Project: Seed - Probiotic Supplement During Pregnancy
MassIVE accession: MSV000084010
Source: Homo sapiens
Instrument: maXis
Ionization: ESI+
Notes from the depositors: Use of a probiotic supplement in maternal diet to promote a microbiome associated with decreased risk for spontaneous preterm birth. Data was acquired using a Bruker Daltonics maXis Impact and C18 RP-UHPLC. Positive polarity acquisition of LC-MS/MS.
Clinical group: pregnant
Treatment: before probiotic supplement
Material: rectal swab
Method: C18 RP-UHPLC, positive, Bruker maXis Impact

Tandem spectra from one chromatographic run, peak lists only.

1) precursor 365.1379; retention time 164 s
| m/z | rel. int. |
|---|---|
| 363.1636 | 100 |
| 305.1576 | 46 |
| 365.1369 | 22 |
| 306.1631 | 9 |
| 223.0267 | 5 |

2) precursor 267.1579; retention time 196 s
| m/z | rel. int. |
|---|---|
| 267.1571 | 100 |
| 265.1415 | 28 |

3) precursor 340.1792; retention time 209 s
| m/z | rel. int. |
|---|---|
| 163.0766 | 100 |
| 340.1768 | 96 |
| 105.0345 | 87 |
| 338.1099 | 76 |
| 181.0485 | 48 |
| 263.0732 | 41 |
| 137.1011 | 38 |

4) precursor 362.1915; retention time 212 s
| m/z | rel. int. |
|---|---|
| 362.1913 | 100 |
| 359.6825 | 15 |
| 314.2398 | 9 |
| 359.1743 | 8 |
| 205.0896 | 6 |
| 133.0865 | 6 |
| 337.6692 | 6 |
| 167.0714 | 5 |

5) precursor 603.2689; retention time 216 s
| m/z | rel. int. |
|---|---|
| 415.1654 | 100 |
| 245.0714 | 57 |
| 227.0611 | 52 |
| 263.0821 | 47 |
| 395.2034 | 14 |
| 416.1689 | 13 |
| 246.0759 | 12 |
| 233.0783 | 12 |
| 181.0514 | 8 |
| 307.1512 | 8 |
| 228.0645 | 7 |
| 185.0831 | 6 |
| 401.1224 | 6 |
| 255.0885 | 6 |
| 337.1061 | 5 |
| 209.0550 | 5 |
| 433.1739 | 5 |
| 264.0852 | 4 |

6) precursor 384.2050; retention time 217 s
| m/z | rel. int. |
|---|---|
| 384.2035 | 100 |
| 382.1983 | 34 |
| 107.0516 | 27 |
| 365.1987 | 18 |
| 227.0693 | 16 |

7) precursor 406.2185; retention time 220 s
| m/z | rel. int. |
|---|---|
| 406.2175 | 100 |
| 233.0748 | 4 |
| 189.0427 | 2 |
| 403.7035 | 2 |
| 160.9974 | 2 |

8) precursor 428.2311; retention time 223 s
| m/z | rel. int. |
|---|---|
| 428.2317 | 100 |
| 232.0711 | 16 |
| 425.2246 | 4 |
| 189.0444 | 3 |
| 233.0722 | 2 |
| 133.0881 | 2 |
| 425.7220 | 2 |
| 89.0579 | 2 |
| 426.2208 | 2 |
| 403.2030 | 1 |

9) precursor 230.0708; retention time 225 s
| m/z | rel. int. |
|---|---|
| 160.9922 | 100 |
| 105.0350 | 87 |
| 179.0027 | 80 |
| 197.0135 | 54 |
| 149.0608 | 38 |
| 215.0243 | 25 |
| 145.0181 | 12 |
| 147.9842 | 12 |
| 77.0404 | 12 |
| 165.9951 | 10 |
| 163.0297 | 8 |
| 161.9955 | 7 |
| 117.0027 | 7 |
| 106.0380 | 7 |
| 100.9925 | 6 |
| 180.0056 | 6 |
| 184.0063 | 6 |
| 198.0167 | 5 |

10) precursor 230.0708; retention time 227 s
| m/z | rel. int. |
|---|---|
| 160.9923 | 100 |
| 105.0352 | 89 |
| 179.0031 | 73 |
| 197.0131 | 61 |
| 149.0613 | 33 |
| 215.0242 | 33 |
| 77.0404 | 13 |
| 147.9842 | 12 |
| 145.0182 | 11 |
| 100.9928 | 9 |
| 106.0378 | 7 |
| 117.0032 | 7 |
| 184.0057 | 7 |
| 165.9944 | 7 |
| 163.0291 | 7 |
| 180.0072 | 6 |
| 161.9955 | 5 |
| 198.0168 | 5 |

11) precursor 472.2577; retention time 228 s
| m/z | rel. int. |
|---|---|
| 472.2564 | 100 |
| 261.1107 | 5 |
| 469.2448 | 5 |
| 263.1255 | 4 |
| 233.0790 | 4 |
| 469.7541 | 2 |
| 133.0874 | 1 |
| 265.1427 | 1 |
| 177.1143 | 1 |
| 89.0607 | 1 |
| 470.2427 | 1 |
| 149.0606 | 1 |
| 262.1156 | 1 |
| 144.0768 | 1 |
| 105.0348 | 1 |
| 277.0987 | 1 |
| 284.1353 | 1 |
| 264.1389 | 1 |

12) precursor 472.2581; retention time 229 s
| m/z | rel. int. |
|---|---|
| 472.2573 | 100 |
| 233.0786 | 13 |
| 261.1112 | 11 |
| 263.1251 | 8 |
| 265.1426 | 8 |
| 469.2466 | 6 |
| 133.0894 | 4 |
| 262.1170 | 3 |
| 469.7563 | 3 |
| 299.0687 | 2 |
| 267.1119 | 2 |
| 267.1589 | 2 |
| 177.1104 | 2 |
| 301.0960 | 2 |
| 470.2378 | 2 |
| 267.0544 | 2 |

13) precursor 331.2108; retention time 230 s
| m/z | rel. int. |
|---|---|
| 331.2098 | 100 |
| 329.1949 | 11 |
| 149.0599 | 6 |
| 229.0754 | 4 |
| 160.9971 | 2 |
| 137.0621 | 2 |

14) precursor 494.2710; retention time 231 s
| m/z | rel. int. |
|---|---|
| 494.2703 | 100 |
| 491.2629 | 3 |
| 491.7633 | 2 |
| 133.0873 | 1 |
| 89.0616 | 1 |
| 492.2580 | 1 |
| 283.1516 | 1 |
| 281.1410 | 1 |
| 177.1147 | 1 |
| 233.0817 | 1 |
| 301.0992 | 1 |

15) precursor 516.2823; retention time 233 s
| m/z | rel. int. |
|---|---|
| 516.2833 | 100 |
| 305.1377 | 2 |
| 513.7745 | 2 |
| 513.2740 | 2 |
| 233.0796 | 1 |
| 133.0879 | 1 |
| 144.0790 | 1 |
| 514.2752 | 1 |
| 177.1136 | 1 |
| 191.1456 | 1 |
| 277.1002 | 1 |

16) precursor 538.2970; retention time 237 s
| m/z | rel. int. |
|---|---|
| 538.2959 | 100 |
| 277.1050 | 7 |
| 535.2868 | 3 |
| 333.0668 | 2 |
| 177.1117 | 2 |
| 536.2860 | 1 |
| 325.1240 | 1 |
| 377.1046 | 1 |
| 233.0779 | 1 |
| 133.0882 | 1 |
| 337.1078 | 1 |
| 89.0600 | 1 |
| 445.0931 | 1 |
| 230.0698 | 1 |
| 355.1208 | 1 |
| 107.0494 | 1 |

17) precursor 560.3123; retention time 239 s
| m/z | rel. int. |
|---|---|
| 560.3095 | 100 |
| 337.1046 | 26 |
| 89.0610 | 23 |
| 133.0868 | 22 |
| 102.0685 | 17 |
| 177.1116 | 12 |
| 124.0810 | 11 |
| 155.1002 | 7 |
| 349.1969 | 6 |
| 111.0731 | 6 |
| 131.0726 | 5 |
| 277.0946 | 5 |
| 134.0907 | 5 |
| 247.0923 | 5 |
| 146.0957 | 5 |
| 80.0582 | 4 |
| 259.0858 | 4 |
| 335.1815 | 4 |

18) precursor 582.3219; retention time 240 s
| m/z | rel. int. |
|---|---|
| 582.3226 | 100 |
| 579.3154 | 2 |
| 579.8094 | 1 |
| 580.3180 | 1 |
| 133.0882 | 1 |
| 268.0853 | 1 |
| 177.1119 | 1 |
| 277.0962 | 1 |

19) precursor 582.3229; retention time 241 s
| m/z | rel. int. |
|---|---|
| 582.3233 | 100 |
| 133.0879 | 11 |
| 89.0626 | 6 |
| 365.1367 | 5 |
| 237.1099 | 4 |
| 102.0681 | 3 |
| 177.1166 | 2 |
| 365.1905 | 2 |
| 233.0803 | 2 |
| 90.0647 | 2 |
| 367.2043 | 1 |
| 144.0765 | 1 |
| 579.3099 | 1 |
| 289.1432 | 1 |
| 580.3133 | 1 |
| 558.0159 | 1 |
| 105.0342 | 1 |
| 371.1164 | 1 |

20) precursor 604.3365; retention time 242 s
| m/z | rel. int. |
|---|---|
| 604.3360 | 100 |
| 601.3204 | 1 |
| 166.0918 | 1 |
| 133.0885 | 1 |
| 177.1110 | 1 |
| 601.8326 | 1 |
| 144.0832 | 1 |
| 457.1946 | 1 |
| 217.0794 | 1 |
| 237.1220 | 1 |
| 309.1761 | 1 |

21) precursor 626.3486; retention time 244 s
| m/z | rel. int. |
|---|---|
| 623.0307 | 100 |
| 626.3478 | 61 |
| 624.0338 | 28 |
| 541.0073 | 9 |
| 622.0233 | 3 |
| 477.9925 | 3 |
| 559.0169 | 3 |
| 478.9894 | 2 |
| 542.0152 | 2 |
| 331.9539 | 2 |

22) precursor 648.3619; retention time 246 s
| m/z | rel. int. |
|---|---|
| 648.3622 | 100 |
| 337.1100 | 3 |
| 133.0899 | 2 |
| 645.8557 | 2 |
| 233.0771 | 1 |
| 89.0621 | 1 |
| 338.1111 | 1 |
| 644.8316 | 1 |
| 645.3410 | 1 |

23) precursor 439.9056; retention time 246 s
| m/z | rel. int. |
|---|---|
| 233.0792 | 100 |
| 437.2468 | 40 |
| 439.9046 | 28 |
| 437.9035 | 18 |
| 438.2456 | 11 |
| 230.0483 | 10 |
| 399.0767 | 9 |

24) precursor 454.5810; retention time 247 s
| m/z | rel. int. |
|---|---|
| 452.9057 | 100 |
| 452.2742 | 74 |
| 233.0686 | 43 |
| 133.0871 | 36 |
| 435.2708 | 28 |
| 240.1157 | 28 |
| 249.1499 | 26 |
| 452.2302 | 25 |
| 207.0559 | 24 |
| 196.0840 | 22 |

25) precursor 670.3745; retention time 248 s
| m/z | rel. int. |
|---|---|
| 670.3749 | 100 |
| 667.3731 | 3 |
| 668.3689 | 3 |
| 133.0877 | 2 |
| 622.0229 | 2 |
| 249.1485 | 1 |

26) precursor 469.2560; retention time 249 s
| m/z | rel. int. |
|---|---|
| 469.2542 | 100 |
| 467.2541 | 63 |
| 233.0775 | 36 |
| 133.0878 | 19 |
| 261.1160 | 16 |
| 141.0678 | 14 |
| 174.0739 | 13 |
| 263.1302 | 12 |
| 207.0533 | 12 |
| 166.0918 | 10 |
| 123.0541 | 10 |
| 466.2853 | 10 |

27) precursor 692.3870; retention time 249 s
| m/z | rel. int. |
|---|---|
| 692.3871 | 100 |
| 689.3678 | 4 |
| 689.8792 | 3 |
| 622.0255 | 2 |

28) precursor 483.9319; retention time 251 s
| m/z | rel. int. |
|---|---|
| 483.9318 | 100 |
| 482.2626 | 20 |
| 233.0721 | 15 |
| 277.0935 | 15 |
| 481.9238 | 13 |
| 189.0445 | 8 |
| 240.1143 | 6 |

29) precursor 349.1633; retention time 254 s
| m/z | rel. int. |
|---|---|
| 349.1623 | 100 |
| 333.2068 | 6 |
| 261.1106 | 4 |
| 347.1871 | 3 |
| 205.0848 | 2 |

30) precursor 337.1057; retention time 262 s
| m/z | rel. int. |
|---|---|
| 335.1833 | 100 |
| 337.1054 | 15 |
| 255.0900 | 11 |
| 273.1034 | 7 |
| 291.1180 | 5 |
| 335.1384 | 5 |
| 181.0547 | 4 |
| 105.0344 | 4 |
| 167.0670 | 3 |
| 168.0892 | 3 |

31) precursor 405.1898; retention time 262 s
| m/z | rel. int. |
|---|---|
| 405.1884 | 100 |
| 227.1296 | 19 |
| 79.0565 | 9 |
| 217.1102 | 6 |
| 233.0846 | 6 |
| 125.1002 | 6 |
| 403.2591 | 5 |
| 228.1299 | 5 |
| 257.0476 | 5 |

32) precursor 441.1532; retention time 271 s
| m/z | rel. int. |
|---|---|
| 261.1107 | 100 |
| 267.1202 | 75 |
| 211.0962 | 53 |
| 253.1069 | 35 |
| 197.0805 | 34 |
| 105.0354 | 25 |
| 160.9918 | 25 |
| 157.0843 | 25 |
| 231.1289 | 25 |
| 245.1366 | 21 |
| 179.0026 | 20 |
| 235.0042 | 17 |

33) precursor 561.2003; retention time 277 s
| m/z | rel. int. |
|---|---|
| 323.0811 | 100 |
| 295.0863 | 44 |
| 341.0910 | 29 |
| 313.0966 | 24 |
| 277.0759 | 23 |
| 261.1107 | 20 |
| 179.0030 | 18 |
| 160.9920 | 18 |
| 197.0128 | 16 |
| 324.0834 | 15 |
| 215.0233 | 9 |
| 262.1144 | 8 |
| 296.0891 | 6 |
| 325.0843 | 5 |
| 515.1937 | 4 |
| 342.0952 | 4 |
| 314.1023 | 4 |
| 237.0431 | 3 |

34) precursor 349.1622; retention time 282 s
| m/z | rel. int. |
|---|---|
| 349.1621 | 100 |
| 137.0258 | 10 |
| 347.1400 | 5 |
| 347.1831 | 5 |
| 181.0502 | 5 |
| 233.0786 | 5 |
| 121.1041 | 4 |
| 131.0039 | 3 |

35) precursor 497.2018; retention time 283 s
| m/z | rel. int. |
|---|---|
| 261.1113 | 100 |
| 437.1783 | 33 |
| 497.2011 | 25 |
| 259.0952 | 19 |
| 377.1605 | 10 |
| 275.0900 | 9 |
| 260.0972 | 9 |
| 262.1154 | 8 |
| 438.1812 | 8 |
| 317.1379 | 8 |
| 175.1135 | 6 |
| 157.1043 | 6 |
| 259.0459 | 6 |
| 145.1015 | 4 |
| 117.0713 | 4 |
| 133.1025 | 4 |
| 121.0635 | 4 |
| 105.0356 | 4 |

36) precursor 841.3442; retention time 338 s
| m/z | rel. int. |
|---|---|
| 841.3446 | 100 |
| 781.3242 | 43 |
| 721.3055 | 18 |
| 782.3317 | 18 |
| 661.2880 | 8 |
| 339.1964 | 7 |
| 722.3041 | 7 |
| 279.1762 | 4 |
| 601.2618 | 4 |
| 783.3415 | 4 |
| 662.2881 | 3 |
| 541.2399 | 2 |
| 723.3036 | 2 |
| 481.2301 | 2 |
| 280.1839 | 2 |
| 781.2276 | 2 |
| 399.2118 | 2 |
| 221.1305 | 1 |

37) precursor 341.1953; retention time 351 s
| m/z | rel. int. |
|---|---|
| 341.1938 | 100 |
| 285.1353 | 15 |
| 105.0336 | 11 |
| 269.1338 | 9 |
| 163.0770 | 8 |
| 286.1346 | 4 |
| 135.0815 | 4 |
| 107.0890 | 4 |

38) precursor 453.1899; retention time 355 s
| m/z | rel. int. |
|---|---|
| 453.1896 | 100 |
| 149.0616 | 13 |
| 105.0348 | 5 |
| 261.1115 | 2 |
| 179.0024 | 1 |
| 334.1085 | 1 |

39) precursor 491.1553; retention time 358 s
| m/z | rel. int. |
|---|---|
| 334.0979 | 100 |
| 149.0615 | 83 |
| 105.0353 | 54 |
| 475.1089 | 51 |
| 371.0826 | 21 |
| 476.1117 | 15 |
| 160.9928 | 13 |
| 335.1004 | 10 |
| 179.0033 | 10 |
| 267.0560 | 9 |
| 249.0455 | 9 |
| 150.0650 | 9 |
| 197.0141 | 8 |
| 389.0935 | 7 |
| 285.0668 | 5 |
| 372.0858 | 5 |
| 215.0247 | 5 |
| 345.0672 | 4 |

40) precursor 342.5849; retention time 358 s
| m/z | rel. int. |
|---|---|
| 105.0352 | 100 |
| 149.0614 | 66 |
| 239.0020 | 14 |
| 265.0167 | 13 |
| 220.9906 | 12 |
| 283.0282 | 11 |
| 212.9867 | 11 |
| 194.9758 | 9 |
| 106.0387 | 9 |
| 150.0645 | 7 |
| 182.9757 | 7 |
| 177.0007 | 7 |
| 204.9708 | 6 |
| 77.0403 | 4 |
| 81.0357 | 4 |
| 196.9544 | 4 |
| 150.9858 | 3 |
| 132.9751 | 2 |

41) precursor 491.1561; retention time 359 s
| m/z | rel. int. |
|---|---|
| 334.0976 | 100 |
| 149.0615 | 91 |
| 105.0352 | 64 |
| 475.1080 | 56 |
| 371.0824 | 23 |
| 476.1130 | 16 |
| 160.9924 | 15 |
| 179.0036 | 13 |
| 267.0561 | 10 |
| 335.1008 | 10 |
| 197.0134 | 10 |
| 249.0450 | 9 |
| 150.0652 | 8 |
| 389.0930 | 8 |
| 285.0668 | 6 |
| 215.0251 | 6 |
| 372.0861 | 6 |
| 106.0390 | 4 |

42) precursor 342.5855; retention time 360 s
| m/z | rel. int. |
|---|---|
| 105.0354 | 100 |
| 149.0615 | 87 |
| 239.0011 | 10 |
| 160.9922 | 9 |
| 204.9716 | 8 |
| 194.9750 | 8 |
| 212.9858 | 8 |
| 150.0648 | 8 |
| 179.0025 | 8 |
| 337.2084 | 7 |
| 265.0150 | 7 |
| 220.9904 | 6 |
| 340.2584 | 6 |
| 197.0128 | 6 |
| 163.0756 | 6 |
| 176.9989 | 5 |
| 106.0404 | 5 |
| 283.0237 | 4 |

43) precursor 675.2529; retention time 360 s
| m/z | rel. int. |
|---|---|
| 361.2348 | 100 |
| 373.2286 | 40 |
| 374.2303 | 25 |
| 337.1060 | 22 |
| 362.2376 | 19 |
| 355.2177 | 17 |
| 343.2229 | 15 |
| 365.1369 | 14 |
| 553.2474 | 14 |
| 356.1122 | 12 |
| 672.4827 | 12 |
| 149.0620 | 11 |
| 675.2526 | 9 |
| 356.2243 | 9 |
| 377.2211 | 9 |
| 351.0846 | 8 |
| 361.1792 | 8 |
| 391.2366 | 7 |

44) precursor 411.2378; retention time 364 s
| m/z | rel. int. |
|---|---|
| 411.2377 | 100 |
| 133.0672 | 40 |
| 149.0606 | 13 |
| 160.9948 | 7 |
| 105.0362 | 5 |
| 107.0892 | 5 |
| 171.1200 | 5 |

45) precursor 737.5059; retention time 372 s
| m/z | rel. int. |
|---|---|
| 737.5051 | 100 |
| 734.3215 | 4 |
| 337.1091 | 3 |
| 735.4901 | 3 |
| 338.1091 | 1 |
| 359.2219 | 1 |
| 533.3226 | 1 |
| 468.2019 | 1 |
| 674.2958 | 1 |
| 157.1026 | 1 |
| 265.2571 | 1 |

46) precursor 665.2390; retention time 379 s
| m/z | rel. int. |
|---|---|
| 351.1234 | 100 |
| 337.1071 | 74 |
| 663.4325 | 45 |
| 338.1101 | 19 |
| 352.1232 | 14 |
| 353.1310 | 3 |
| 335.1258 | 3 |
| 351.2217 | 2 |

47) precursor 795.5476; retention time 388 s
| m/z | rel. int. |
|---|---|
| 795.5468 | 100 |
| 793.4750 | 2 |
| 337.1068 | 1 |
| 792.4653 | 1 |
| 227.1291 | 1 |
| 792.9543 | 1 |

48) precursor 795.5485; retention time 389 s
| m/z | rel. int. |
|---|---|
| 795.5487 | 100 |
| 793.4824 | 1 |
| 792.4658 | 1 |
| 338.1093 | 1 |
| 451.1747 | 1 |
| 293.2150 | 1 |
| 337.1102 | 1 |
| 89.0617 | 1 |

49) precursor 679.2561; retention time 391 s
| m/z | rel. int. |
|---|---|
| 337.1078 | 100 |
| 365.1390 | 66 |
| 338.1111 | 22 |
| 366.1429 | 13 |
| 337.2040 | 3 |
| 367.1462 | 3 |
| 339.1124 | 3 |
| 163.0769 | 2 |

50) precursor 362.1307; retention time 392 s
| m/z | rel. int. |
|---|---|
| 105.0356 | 100 |
| 163.0774 | 37 |
| 160.9939 | 19 |
| 179.0039 | 15 |
| 197.0151 | 13 |
| 164.0812 | 6 |
| 106.0386 | 5 |
| 215.0241 | 5 |
| 77.0410 | 3 |

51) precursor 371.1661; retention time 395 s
| m/z | rel. int. |
|---|---|
| 371.1658 | 100 |
| 163.0785 | 4 |
| 91.0589 | 4 |
| 105.0361 | 4 |

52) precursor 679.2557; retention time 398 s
| m/z | rel. int. |
|---|---|
| 365.1392 | 100 |
| 337.1077 | 34 |
| 366.1433 | 19 |
| 337.2083 | 16 |
| 319.1970 | 9 |
| 676.4074 | 9 |
| 338.1107 | 8 |
| 339.1615 | 6 |
| 676.9073 | 5 |
| 335.2233 | 5 |
| 355.2180 | 5 |
| 338.2112 | 4 |
| 677.4084 | 4 |
| 163.0778 | 3 |
| 367.1455 | 3 |
| 676.2941 | 3 |

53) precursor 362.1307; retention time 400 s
| m/z | rel. int. |
|---|---|
| 105.0357 | 100 |
| 163.0776 | 53 |
| 160.9931 | 22 |
| 179.0042 | 18 |
| 197.0148 | 16 |
| 243.1016 | 11 |
| 106.0391 | 8 |
| 215.0247 | 7 |
| 164.0808 | 6 |
| 77.0414 | 2 |

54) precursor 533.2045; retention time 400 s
| m/z | rel. int. |
|---|---|
| 163.0778 | 100 |
| 105.0357 | 90 |
| 503.1417 | 85 |
| 362.1307 | 54 |
| 381.1047 | 35 |
| 399.1156 | 33 |
| 504.1451 | 27 |
| 301.1119 | 23 |
| 521.1524 | 18 |
| 160.9933 | 13 |
| 164.0813 | 11 |
| 179.0041 | 10 |
| 197.0151 | 8 |
| 400.1190 | 8 |
| 382.1089 | 7 |
| 363.1330 | 7 |
| 106.0392 | 7 |
| 505.1475 | 6 |

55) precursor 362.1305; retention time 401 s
| m/z | rel. int. |
|---|---|
| 105.0357 | 100 |
| 163.0776 | 53 |
| 160.9936 | 24 |
| 179.0041 | 20 |
| 197.0149 | 16 |
| 243.1019 | 12 |
| 215.0254 | 8 |
| 106.0394 | 8 |
| 164.0801 | 5 |
| 161.9963 | 2 |
| 77.0410 | 2 |

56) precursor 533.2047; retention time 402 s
| m/z | rel. int. |
|---|---|
| 163.0777 | 100 |
| 105.0357 | 87 |
| 503.1418 | 79 |
| 362.1306 | 46 |
| 381.1049 | 34 |
| 399.1155 | 34 |
| 504.1456 | 24 |
| 301.1118 | 21 |
| 521.1528 | 15 |
| 160.9931 | 12 |
| 164.0809 | 12 |
| 179.0044 | 11 |
| 400.1190 | 7 |
| 197.0148 | 7 |
| 382.1083 | 7 |
| 106.0389 | 6 |
| 149.0619 | 6 |
| 363.1334 | 5 |

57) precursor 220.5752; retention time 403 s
| m/z | rel. int. |
|---|---|
| 105.0359 | 100 |
| 160.9928 | 65 |
| 179.0038 | 49 |
| 197.0152 | 32 |
| 215.0238 | 20 |
| 77.0417 | 17 |
| 106.0385 | 12 |
| 81.0358 | 7 |
| 147.9863 | 6 |
| 165.9975 | 5 |
| 212.9851 | 5 |
| 161.9948 | 5 |
| 150.9864 | 4 |
| 204.9700 | 4 |
| 136.9700 | 4 |
| 118.9819 | 4 |
| 126.9842 | 4 |
| 209.0312 | 4 |

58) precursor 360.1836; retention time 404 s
| m/z | rel. int. |
|---|---|
| 105.0356 | 100 |
| 163.0776 | 64 |
| 160.9933 | 25 |
| 179.0039 | 22 |
| 197.0140 | 17 |
| 215.0255 | 10 |
| 106.0392 | 6 |
| 164.0809 | 6 |
| 301.0435 | 3 |
| 319.0531 | 3 |
| 283.0307 | 3 |
| 277.0788 | 2 |

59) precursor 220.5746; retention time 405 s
| m/z | rel. int. |
|---|---|
| 105.0352 | 100 |
| 160.9937 | 39 |
| 179.0041 | 36 |
| 197.0148 | 22 |
| 77.0413 | 17 |
| 215.0243 | 13 |
| 106.0392 | 8 |
| 95.0513 | 6 |
| 163.0781 | 5 |
| 161.9960 | 5 |
| 132.9763 | 5 |
| 198.0141 | 4 |
| 117.0049 | 4 |
| 212.9858 | 4 |
| 81.0357 | 4 |
| 180.0060 | 3 |
| 182.9728 | 3 |
| 195.9508 | 3 |

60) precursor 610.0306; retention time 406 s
| m/z | rel. int. |
|---|---|
| 610.0264 | 100 |
| 608.0206 | 9 |
| 608.3553 | 7 |
| 133.0883 | 3 |
| 89.0620 | 2 |
| 451.2351 | 1 |
| 121.0671 | 1 |
| 407.2037 | 1 |
| 177.1138 | 1 |
| 607.4351 | 1 |
| 247.2083 | 1 |
| 495.2550 | 1 |
| 606.4352 | 1 |
| 144.0786 | 1 |
| 166.0922 | 1 |
| 365.1407 | 1 |
| 233.0735 | 1 |
| 291.2330 | 1 |

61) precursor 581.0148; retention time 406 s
| m/z | rel. int. |
|---|---|
| 581.0100 | 100 |
| 579.0026 | 11 |
| 578.6695 | 11 |
| 579.3397 | 6 |
| 578.3683 | 5 |
| 133.0885 | 4 |
| 578.8686 | 4 |
| 89.0622 | 3 |
| 121.0663 | 2 |
| 177.1145 | 2 |
| 247.2084 | 2 |
| 451.2330 | 2 |
| 407.2093 | 2 |
| 495.2595 | 2 |
| 144.0792 | 1 |
| 102.0698 | 1 |
| 124.0829 | 1 |
| 165.0936 | 1 |

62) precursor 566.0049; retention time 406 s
| m/z | rel. int. |
|---|---|
| 565.9997 | 100 |
| 563.9948 | 12 |
| 564.3292 | 12 |
| 133.0881 | 4 |
| 89.0620 | 3 |
| 121.0661 | 3 |
| 177.1145 | 2 |
| 407.2079 | 2 |
| 247.2086 | 2 |
| 451.2331 | 2 |
| 144.0794 | 2 |
| 563.5001 | 2 |
| 102.0694 | 1 |
| 495.2575 | 1 |
| 124.0824 | 1 |
| 375.2043 | 1 |
| 147.0830 | 1 |
| 563.4055 | 1 |

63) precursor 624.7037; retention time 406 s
| m/z | rel. int. |
|---|---|
| 622.0327 | 100 |
| 623.0353 | 19 |
| 540.0104 | 12 |
| 624.7025 | 9 |
| 477.9932 | 4 |
| 558.0219 | 4 |
| 393.9735 | 3 |
| 365.1387 | 2 |
| 475.9984 | 2 |
| 455.9900 | 2 |

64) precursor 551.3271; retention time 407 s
| m/z | rel. int. |
|---|---|
| 551.3254 | 100 |
| 549.3201 | 16 |
| 549.6541 | 12 |
| 133.0883 | 4 |
| 89.0625 | 4 |
| 121.0671 | 3 |
| 407.2077 | 2 |
| 451.2341 | 2 |
| 177.1134 | 2 |
| 247.2101 | 2 |
| 495.2597 | 1 |
| 463.2557 | 1 |
| 102.0703 | 1 |
| 419.2305 | 1 |
| 277.1005 | 1 |
| 199.0974 | 1 |
| 124.0842 | 1 |
| 147.0816 | 1 |

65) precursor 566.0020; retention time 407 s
| m/z | rel. int. |
|---|---|
| 566.0005 | 100 |
| 563.9951 | 12 |
| 564.3300 | 10 |
| 133.0889 | 4 |
| 563.4980 | 2 |
| 563.4100 | 2 |
| 89.0618 | 2 |
| 121.0687 | 2 |
| 247.2081 | 2 |
| 562.4929 | 2 |
| 451.2334 | 2 |
| 177.1140 | 1 |
| 233.0722 | 1 |
| 144.0783 | 1 |
| 562.4005 | 1 |
| 495.2581 | 1 |
| 419.2283 | 1 |
| 363.1826 | 1 |

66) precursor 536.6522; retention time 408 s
| m/z | rel. int. |
|---|---|
| 536.6492 | 100 |
| 534.6447 | 21 |
| 534.9769 | 15 |
| 534.3417 | 10 |
| 133.0881 | 5 |
| 534.8430 | 5 |
| 121.0670 | 4 |
| 89.0621 | 3 |
| 451.2342 | 3 |
| 177.1147 | 2 |
| 407.2055 | 2 |
| 271.1546 | 2 |
| 287.1523 | 1 |
| 495.2589 | 1 |
| 102.0703 | 1 |
| 247.2078 | 1 |
| 233.0731 | 1 |
| 124.0834 | 1 |

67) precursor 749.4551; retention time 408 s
| m/z | rel. int. |
|---|---|
| 749.4525 | 100 |
| 133.0882 | 3 |
| 247.2085 | 2 |
| 177.1144 | 1 |
| 291.2348 | 1 |
| 746.4440 | 1 |
| 89.0617 | 1 |
| 746.9447 | 1 |
| 121.0677 | 1 |
| 165.0933 | 1 |
| 747.4512 | 1 |
| 124.0824 | 1 |
| 87.0462 | 1 |

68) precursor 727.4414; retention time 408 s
| m/z | rel. int. |
|---|---|
| 727.4391 | 100 |
| 133.0878 | 4 |
| 177.1145 | 2 |
| 247.2085 | 2 |
| 89.0620 | 2 |
| 291.2349 | 1 |
| 724.4317 | 1 |
| 724.9333 | 1 |
| 121.0670 | 1 |
| 124.0828 | 1 |
| 102.0700 | 1 |
| 165.0938 | 1 |
| 155.1010 | 1 |
| 146.0957 | 1 |

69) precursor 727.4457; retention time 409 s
| m/z | rel. int. |
|---|---|
| 727.4437 | 100 |
| 133.0889 | 3 |
| 89.0624 | 1 |
| 724.4344 | 1 |
| 177.1157 | 1 |
| 247.2098 | 1 |
| 724.9359 | 1 |
| 291.2363 | 1 |
| 121.0677 | 1 |
| 725.4409 | 1 |
| 124.0840 | 1 |
| 165.0939 | 1 |
| 102.0706 | 1 |

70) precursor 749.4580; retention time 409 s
| m/z | rel. int. |
|---|---|
| 749.4568 | 100 |
| 133.0892 | 2 |
| 746.4485 | 1 |
| 746.9524 | 1 |
| 177.1154 | 1 |
| 89.0628 | 1 |
| 247.2096 | 1 |
| 291.2368 | 1 |
| 121.0680 | 1 |

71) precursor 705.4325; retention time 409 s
| m/z | rel. int. |
|---|---|
| 705.4300 | 100 |
| 365.1414 | 3 |
| 133.0892 | 2 |
| 702.4227 | 1 |
| 177.1152 | 1 |
| 247.2103 | 1 |
| 89.0625 | 1 |
| 702.9232 | 1 |
| 291.2358 | 1 |
| 121.0680 | 1 |
| 366.1452 | 1 |
| 124.0833 | 1 |
| 703.4235 | 1 |
| 165.0943 | 1 |
| 662.3796 | 1 |
| 102.0707 | 1 |

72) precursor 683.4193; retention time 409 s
| m/z | rel. int. |
|---|---|
| 683.4167 | 100 |
| 133.0889 | 3 |
| 680.4094 | 2 |
| 177.1154 | 1 |
| 247.2101 | 1 |
| 89.0622 | 1 |
| 121.0678 | 1 |
| 291.2362 | 1 |
| 680.9093 | 1 |
| 124.0840 | 1 |
| 102.0704 | 1 |
| 681.4111 | 1 |
| 165.0942 | 1 |
| 640.3657 | 1 |
| 155.1027 | 1 |

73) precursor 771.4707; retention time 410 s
| m/z | rel. int. |
|---|---|
| 771.4700 | 100 |
| 705.4339 | 2 |
| 133.0894 | 2 |
| 177.1146 | 2 |
| 705.9314 | 2 |
| 768.4697 | 1 |
| 768.9613 | 1 |
| 89.0625 | 1 |
| 727.4404 | 1 |
| 769.4620 | 1 |
| 247.2083 | 1 |
| 291.2342 | 1 |
| 706.4351 | 1 |
| 713.4102 | 1 |
| 728.4449 | 1 |
| 727.9438 | 1 |
| 713.9170 | 1 |

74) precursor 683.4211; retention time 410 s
| m/z | rel. int. |
|---|---|
| 683.4196 | 100 |
| 680.4110 | 2 |
| 133.0893 | 2 |
| 89.0629 | 1 |
| 680.9123 | 1 |
| 247.2117 | 1 |
| 121.0683 | 1 |
| 177.1162 | 1 |
| 291.2371 | 1 |
| 681.4164 | 1 |
| 124.0845 | 1 |
| 640.3644 | 1 |
